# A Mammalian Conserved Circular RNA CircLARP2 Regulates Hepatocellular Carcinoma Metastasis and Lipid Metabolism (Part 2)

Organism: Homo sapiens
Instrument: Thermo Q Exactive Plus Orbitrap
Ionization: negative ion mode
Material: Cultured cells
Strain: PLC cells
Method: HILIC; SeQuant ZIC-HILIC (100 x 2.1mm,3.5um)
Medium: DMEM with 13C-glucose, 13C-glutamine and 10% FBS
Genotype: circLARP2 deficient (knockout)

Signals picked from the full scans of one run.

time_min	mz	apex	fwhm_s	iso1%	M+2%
2.38	263.051	3.3e5	2	-	-
2.38	111.081	2.9e5	2	-	-
2.38	253.023	2.1e5	2	-	-
2.39	247.100	2.9e5	2	14	-
2.39	245.093	2.1e5	2	15	-
2.40	198.113	6.5e5	2	11	-
2.41	131.071	2.4e5	2	-	-
2.42	259.119	1.7e5	2	-	-
2.43	182.988	3.8e5	10	-	-
2.44	217.108	4.1e5	2	9	-
2.45	329.122	2.3e5	2	-	-
2.45	249.978	3.6e5	71	-	-
2.45	268.117	2.8e5	2	-	-
2.45	144.045	2.6e5	2	-	-
2.45	312.114	1.7e5	2	-	-
2.46	181.054	9.6e5	16	-	-
2.47	279.614	2.8e5	16	-	-
2.48	193.050	1.9e5	8	-	-
2.49	307.112	5.6e5	2	16	-
2.49	127.076	1.0e6	2	8	-
2.49	261.036	2.6e5	2	-	-
2.49	241.073	1.7e5	2	-	-
2.50	371.219	1.7e5	2	22	-
2.52	142.051	2.6e5	2	-	-
2.52	175.097	3.6e5	2	-	-
2.53	227.093	2.6e5	2	-	-
2.54	212.129	8.3e5	2	12	-
2.55	277.067	7.6e5	2	13	-
2.55	125.097	7.3e5	2	8	-
2.55	267.038	3.7e5	2	14	39
2.55	345.054	3.4e5	2	16	-
2.55	413.042	1.7e5	2	-	-
2.55	335.026	1.7e5	2	-	-
2.56	464.286	2.2e5	2	23	-
2.56	243.124	1.9e5	2	-	-
2.57	168.103	2.2e5	2	-	-
2.57	164.927	1.8e5	71	-	-
2.58	225.113	2.9e5	2	-	-
2.59	189.113	2.8e5	3	12	-
2.60	171.103	2.4e5	4	11	-
2.61	296.890	1.9e5	38	-	-
2.64	183.005	2.8e5	2	-	-
2.64	137.024	2.5e5	3	-	-
2.64	199.097	2.0e5	2	-	-
2.64	169.087	2.9e5	2	11	-
2.66	344.244	5.2e5	2	18	-
2.66	119.947	1.6e5	45	-	-
2.66	280.622	6.7e5	9	29	-
2.67	229.062	2.9e5	2	21	-
2.68	213.074	1.6e5	2	-	-
2.68	287.140	7.8e5	2	18	-
2.68	433.105	5.1e5	2	24	-
2.68	423.076	1.6e5	2	-	-
2.68	501.093	1.5e5	2	-	-
2.69	885.551	2.3e5	54	-	-
2.71	333.091	8.0e5	2	18	-
2.71	401.079	5.1e5	2	19	-
2.71	289.102	3.9e5	2	16	-
2.71	223.095	2.4e5	2	-	-
2.71	223.028	2.1e5	2	-	-
2.72	270.096	1.5e5	3	-	-
2.73	190.051	3.9e5	2	-	-
2.73	369.239	1.7e5	2	-	-
2.73	156.066	3.6e5	3	-	-
2.76	886.551	1.8e5	35	-	-
2.76	887.558	2.0e5	43	-	-
2.76	890.570	1.5e5	45	-	-
2.77	228.160	8.9e5	2	12	-
2.77	159.102	2.3e5	2	-	-
2.77	888.561	2.3e5	48	-	-
2.78	900.602	1.6e5	33	-	-
2.79	258.916	1.8e5	42	-	-
2.80	374.255	7.1e5	3	21	-
2.80	364.226	1.7e5	3	-	-
2.81	213.113	1.9e5	2	-	-
2.82	394.890	2.6e5	33	-	-
2.82	152.035	2.2e5	2	-	-
2.83	362.875	2.2e5	47	-	-
2.84	326.903	2.3e5	36	-	-
2.85	341.095	1.5e5	2	-	-
2.87	649.174	2.1e5	2	37	64
2.89	217.087	2.5e5	2	-	-
2.89	173.118	1.7e5	3	-	-
2.90	187.942	7.5e5	85	-	-
2.90	215.129	6.1e5	2	13	-
2.90	367.906	2.2e5	64	-	-
2.90	179.071	1.8e5	3	-	-
2.92	439.247	2.3e5	3	-	-
2.92	403.270	2.1e5	3	21	-
2.94	305.118	4.1e5	2	25	-
2.95	159.102	4.3e5	2	-	-
2.95	299.919	3.5e5	119	-	-
2.95	310.164	3.2e5	2	18	-
2.95	431.228	1.6e5	3	-	-
2.95	241.144	1.6e5	3	-	-
2.97	411.160	3.7e5	3	34	-
2.98	227.129	2.3e5	2	-	-
3.00	129.936	1.8e5	47	-	-
3.00	305.118	2.4e5	2	26	-
3.02	251.092	1.7e5	2	-	-
3.03	221.082	2.1e5	3	-	-
3.03	135.895	2.2e5	23	-	-
3.06	345.228	1.9e5	7	-	-
3.08	305.118	7.5e5	2	19	-
3.08	251.096	2.0e5	4	-	-
3.09	357.093	2.2e5	2	-	-
3.09	397.221	2.1e5	4	-	-
3.09	289.106	1.7e5	2	-	-
3.09	119.907	1.6e5	33	-	-
3.10	221.118	3.7e5	2	16	-
3.10	317.100	2.8e5	2	21	-
3.11	411.160	2.3e5	2	29	-
3.12	229.144	3.0e5	2	-	-
3.13	207.102	9.1e5	2	11	-
3.13	251.092	2.4e5	2	-	-
3.13	327.218	2.0e5	4	-	-
3.13	179.108	1.6e5	2	-	-
3.14	144.923	7.8e5	47	-	-
3.14	399.239	2.0e5	3	-	-
3.16	376.270	3.7e5	2	-	-
3.16	253.144	3.0e5	2	-	-
3.17	326.234	2.1e5	2	-	-
3.17	209.155	2.0e5	2	-	-
3.18	173.035	3.5e5	3	-	-
3.18	411.160	3.2e5	2	34	-
3.18	305.118	2.5e5	2	30	-
3.18	775.165	1.9e5	2	34	-
3.18	773.167	1.7e5	2	34	-
3.19	761.516	1.6e5	35	-	-
3.20	191.108	3.2e5	2	-	-
3.20	160.935	6.8e5	25	-	-
3.21	501.110	1.7e5	3	27	61
3.21	315.181	1.6e5	2	-	-
3.22	506.196	1.8e5	2	39	-
3.23	159.939	1.9e5	20	-	-
3.24	173.118	1.0e6	2	10	-
3.24	185.082	2.0e5	2	-	-
3.25	763.524	1.8e5	47	-	-
3.26	358.260	3.2e5	2	22	-
3.26	342.855	2.3e5	26	-	-
3.26	751.206	3.1e5	2	37	58
3.27	376.270	8.6e5	2	20	-
3.28	760.514	2.6e5	54	-	-
3.29	136.892	6.0e5	25	-	-
3.29	199.851	5.8e5	18	-	-
3.30	118.900	1.6e5	2	-	-
3.31	476.834	1.5e5	25	-	-
3.31	340.860	2.8e5	25	-	-
3.32	208.825	1.6e5	56	-	-
3.33	325.202	3.3e5	2	18	-
3.34	187.134	2.4e5	2	-	-
3.34	176.859	1.5e5	66	-	-
3.34	329.233	3.5e5	4	20	-
3.34	522.115	2.0e5	3	32	74
3.34	118.933	1.8e5	73	-	-
3.35	207.139	9.5e5	2	15	-
3.35	156.981	3.1e5	132	-	-
3.35	590.103	2.7e5	3	29	67
3.35	411.160	1.6e5	2	40	-
3.35	372.185	7.8e5	2	17	-
3.35	417.182	6.8e5	3	22	-
3.35	118.927	6.1e5	28	-	-
3.35	416.191	3.9e5	3	23	39
3.35	174.864	3.6e5	87	-	-
3.35	401.187	3.1e5	2	22	-
3.35	485.169	3.0e5	3	23	-
3.35	348.231	1.7e5	2	-	-
3.36	358.260	5.4e5	2	26	-
3.36	243.160	4.7e5	2	-	-
3.36	788.545	3.4e5	47	-	-
3.36	356.244	3.0e5	2	16	-
3.36	305.118	2.2e5	2	-	-
3.36	658.091	1.5e5	4	44	74
3.37	361.133	3.5e5	3	21	-
3.40	309.171	4.2e5	4	21	-
3.42	376.270	6.5e5	2	20	-
3.42	270.207	2.1e5	2	-	-
3.43	786.531	1.5e5	36	-	-
3.43	237.149	5.5e5	2	13	-
3.44	201.859	5.5e5	74	-	-
3.44	307.116	3.5e5	2	15	-
3.44	154.063	1.8e5	2	-	-
3.44	217.854	2.2e5	56	-	-
3.44	216.854	9.2e5	86	-	-
3.44	230.869	2.7e5	77	-	-
3.44	198.864	2.5e5	11	-	-
3.44	258.901	2.4e5	15	-	-
3.44	202.858	1.5e5	107	-	-
3.45	497.138	1.6e5	2	-	-
3.45	220.147	3.5e5	2	-	-
3.45	429.150	3.4e5	2	20	-
3.45	351.134	2.0e5	2	-	-
3.45	393.101	1.9e5	2	-	-
3.47	256.846	2.8e5	79	-	-
3.48	210.077	2.3e5	2	-	-
3.48	319.203	1.7e5	2	-	-
3.49	356.244	2.8e5	3	23	-
3.50	376.270	2.7e5	2	19	-
3.52	313.238	3.1e5	2	24	-
3.53	263.165	4.5e5	2	16	-
